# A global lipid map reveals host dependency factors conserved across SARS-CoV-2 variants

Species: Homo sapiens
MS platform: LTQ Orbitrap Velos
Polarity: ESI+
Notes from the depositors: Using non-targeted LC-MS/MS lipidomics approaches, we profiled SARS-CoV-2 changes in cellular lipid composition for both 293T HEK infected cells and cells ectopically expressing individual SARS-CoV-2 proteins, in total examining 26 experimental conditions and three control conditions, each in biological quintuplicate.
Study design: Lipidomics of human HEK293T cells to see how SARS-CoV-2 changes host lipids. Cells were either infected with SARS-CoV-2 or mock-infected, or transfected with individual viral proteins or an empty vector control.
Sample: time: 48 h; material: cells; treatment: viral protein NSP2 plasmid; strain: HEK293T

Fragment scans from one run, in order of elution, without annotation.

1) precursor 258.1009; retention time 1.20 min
258.0973; 1000
243.8907; 21
206.0213; 20
255.3178; 19
102.9443; 19
144.0721; 17
149.0009; 17
100.0163; 16

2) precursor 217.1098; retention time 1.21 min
173.1118; 1000
155.1132; 436
199.0355; 420
158.0394; 406
129.0584; 80
157.0773; 78
143.0631; 70

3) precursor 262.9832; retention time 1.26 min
105.0390; 1000
245.2502; 892
165.2152; 352
235.1710; 256
181.1142; 218
203.9279; 120
184.2295; 90
123.0776; 72

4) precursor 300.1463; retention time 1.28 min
283.2210; 1000
243.2539; 297
181.0872; 193
281.7131; 178
270.2856; 165
89.1093; 153
242.1671; 145
123.1035; 112
226.1914; 109
215.0544; 80
229.2722; 78
254.9253; 71
152.9983; 71
188.1247; 22

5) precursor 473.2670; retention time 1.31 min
455.3297; 1000
417.3681; 442
388.4697; 431
391.1016; 427
385.2514; 348
392.4074; 262
419.2563; 257
438.7547; 183
446.9398; 154
355.1546; 138
301.1547; 116
328.2812; 115
425.3200; 114
269.1463; 100
225.2132; 73
456.4678; 28
357.2442; 21

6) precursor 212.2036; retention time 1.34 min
72.0978; 1000
195.2036; 772
86.0899; 639
144.1768; 417
194.2036; 243
124.0844; 232
135.1609; 207
150.1744; 186
126.1083; 178
136.1619; 157
138.1110; 151
153.0553; 121
84.9890; 112
123.0870; 43

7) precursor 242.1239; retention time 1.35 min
225.2833; 1000
200.1800; 119
214.1983; 77
160.0693; 27

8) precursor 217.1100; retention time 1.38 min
199.1974; 1000
155.0672; 671
173.1436; 528
158.0507; 218
111.0775; 193
175.1435; 49
115.1498; 48
157.0378; 26

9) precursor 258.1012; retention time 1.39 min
258.0994; 1000
173.0688; 23
239.1427; 21
181.1593; 20
121.9534; 20
133.8449; 20
254.9875; 19

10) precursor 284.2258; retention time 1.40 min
267.2322; 1000
266.2868; 635
249.3117; 492
248.2499; 73
221.2411; 58
178.1850; 52
207.1254; 43
240.1501; 42
169.1022; 42
226.2681; 32
252.0311; 29
90.1094; 29
195.2015; 26
214.1033; 26
116.1123; 26
198.1874; 23
184.2325; 22

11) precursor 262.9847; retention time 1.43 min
245.2521; 1000
205.1786; 504
105.0497; 484
122.9505; 336
219.0866; 253
164.9034; 169
135.1167; 42

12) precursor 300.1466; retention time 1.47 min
282.3395; 1000
283.3476; 776
212.1871; 167
269.2594; 125
99.0855; 113
155.0133; 109
216.0223; 101
267.1268; 85
165.1631; 71
215.2431; 49
242.0208; 47
168.0077; 38
85.0732; 35
258.2272; 30
90.0816; 27
281.1684; 27
178.9482; 27

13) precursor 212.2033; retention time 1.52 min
72.0963; 1000
136.1489; 781
180.1432; 268
109.0872; 141
140.0719; 106
142.1257; 62
113.1100; 55
57.9590; 34
122.1606; 31

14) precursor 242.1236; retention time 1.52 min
224.2282; 1000
207.2140; 347
150.1768; 172
180.9313; 151
167.1743; 116
157.0873; 78
214.1333; 22

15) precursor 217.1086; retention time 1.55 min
155.0139; 1000
173.1049; 837
199.0606; 560
158.0009; 230
157.0207; 146

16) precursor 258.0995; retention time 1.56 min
258.0975; 1000
145.1111; 20
253.9332; 20
128.9689; 19
253.9602; 19
149.9148; 18

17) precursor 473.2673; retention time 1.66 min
390.9096; 1000
455.6799; 932
355.2483; 752
429.3732; 577
412.9390; 492
415.4426; 422
357.2070; 373
299.1914; 336
152.1349; 308
181.2100; 268
133.1755; 176
414.4850; 134
369.1904; 134
226.9700; 116
454.8983; 97
392.3913; 96
389.8383; 94
416.2109; 45

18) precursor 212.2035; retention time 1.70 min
194.2331; 1000
136.1248; 767
153.1959; 569
140.1754; 568
195.1272; 173
122.0656; 152
138.1715; 65

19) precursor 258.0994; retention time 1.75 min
258.0977; 1000
249.8534; 23
206.8088; 20
122.0732; 18
100.0063; 17
150.1841; 17

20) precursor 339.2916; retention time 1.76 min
339.2914; 1000
265.2546; 138
95.0865; 104
180.9797; 101
162.9335; 81
232.0212; 76
184.0762; 69
302.9138; 64
175.8637; 63

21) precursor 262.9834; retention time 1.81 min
104.9817; 1000
243.9744; 493
221.1802; 234
123.0946; 212
221.9999; 209
246.1940; 208
165.0672; 202
245.3106; 196
227.2420; 186
161.0079; 165
135.1115; 128
166.1717; 102

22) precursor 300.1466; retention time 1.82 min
282.3222; 1000
194.1438; 581
159.1890; 173
202.1729; 148
284.8656; 144
255.2020; 103
83.0195; 77
273.2204; 60
239.9100; 41
141.1071; 40

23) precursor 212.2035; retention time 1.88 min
86.0958; 1000
195.1874; 772
180.2073; 239
136.1203; 219
152.0895; 187
170.1932; 105
153.0716; 63

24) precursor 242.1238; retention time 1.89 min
224.2530; 1000
225.2216; 598
206.1703; 123
130.0182; 108
142.1494; 93
109.0263; 83
163.1421; 47
151.0629; 30

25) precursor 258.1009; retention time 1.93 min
258.0974; 1000
182.2027; 22
138.9660; 22
100.0078; 20
101.8572; 19
204.0062; 18
97.8920; 18
199.0581; 18

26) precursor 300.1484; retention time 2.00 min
268.3340; 1000
283.2285; 326
282.3223; 271
240.3028; 150
264.3323; 95
211.2583; 95
281.2818; 85
221.1789; 53
213.7600; 45
111.0868; 39
169.1441; 30
202.1479; 27

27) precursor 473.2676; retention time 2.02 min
455.2031; 1000
357.1619; 336
414.8654; 300
369.2993; 254
406.0757; 234
410.0977; 204
456.4279; 202
342.2653; 160
379.3214; 147
325.6668; 129
205.1747; 94
355.2472; 94
388.0101; 93
397.2668; 91
413.1745; 88
251.0919; 71
399.2115; 59
307.1999; 37
441.4384; 34
154.1475; 28

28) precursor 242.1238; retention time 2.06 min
224.2197; 1000
225.2463; 651
214.3242; 292
142.3694; 235
58.1032; 127
207.2909; 92
154.3268; 48

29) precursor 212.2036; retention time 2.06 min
72.0845; 1000
153.1772; 696
195.0862; 615
180.1841; 406
136.1360; 363
138.1014; 339
126.0233; 256
176.0909; 230
152.0315; 112
122.1202; 108
88.0882; 93
142.0858; 90
86.0927; 68
124.0851; 51

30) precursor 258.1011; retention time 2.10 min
258.0975; 1000
205.9576; 25
234.8047; 21
200.1761; 21
143.9675; 20
